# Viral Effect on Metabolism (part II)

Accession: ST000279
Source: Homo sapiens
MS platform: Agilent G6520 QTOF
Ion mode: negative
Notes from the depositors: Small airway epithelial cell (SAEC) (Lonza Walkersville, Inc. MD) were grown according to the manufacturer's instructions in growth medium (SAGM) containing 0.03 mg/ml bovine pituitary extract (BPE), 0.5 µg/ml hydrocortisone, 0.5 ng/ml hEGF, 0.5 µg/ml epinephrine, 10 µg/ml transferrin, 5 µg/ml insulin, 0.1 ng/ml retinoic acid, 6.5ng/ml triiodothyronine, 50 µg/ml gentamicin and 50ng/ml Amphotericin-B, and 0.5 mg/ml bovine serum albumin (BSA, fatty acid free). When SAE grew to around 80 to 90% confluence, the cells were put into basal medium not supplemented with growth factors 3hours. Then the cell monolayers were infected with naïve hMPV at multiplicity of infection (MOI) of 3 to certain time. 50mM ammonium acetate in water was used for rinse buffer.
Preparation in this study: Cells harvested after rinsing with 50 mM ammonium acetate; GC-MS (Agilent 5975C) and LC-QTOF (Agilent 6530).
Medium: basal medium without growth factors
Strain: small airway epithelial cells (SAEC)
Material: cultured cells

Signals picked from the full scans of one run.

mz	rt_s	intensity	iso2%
263.103	837	1.3e3	-
463.287	838	2.0e3	-
444.245	838	1.2e3	-
529.281	838	1.1e3	-
431.261	839	1.0e3	-
489.280	840	3.1e3	-
60.994	840	1.6e3	-
276.855	840	1.3e3	-
417.269	841	2.1e3	-
325.019	841	1.8e3	-
280.986	841	1.2e3	-
297.200	841	1.1e3	-
513.288	842	1.5e3	-
334.143	842	1.4e3	-
476.332	843	2.8e3	-
236.862	843	2.1e3	-
274.053	843	1.9e3	-
497.275	843	1.6e3	-
274.100	843	1.6e3	-
511.279	843	1.3e3	-
624.402	843	1.1e3	-
406.247	844	1.3e3	-
592.329	844	1.1e3	-
477.324	844	1.1e3	-
194.940	845	1.6e3	-
460.301	845	1.5e3	-
609.349	845	1.3e3	-
205.053	846	1.6e3	-
388.133	846	1.0e3	-
420.252	846	1.0e3	-
263.038	847	2.4e3	-
516.290	847	1.0e3	-
475.300	848	1.7e3	-
235.181	848	1.5e3	-
289.110	848	1.1e3	-
513.283	849	1.3e3	-
446.257	849	1.2e3	-
202.054	850	2.9e3	-
210.913	850	1.2e3	-
253.218	850	1.0e3	-
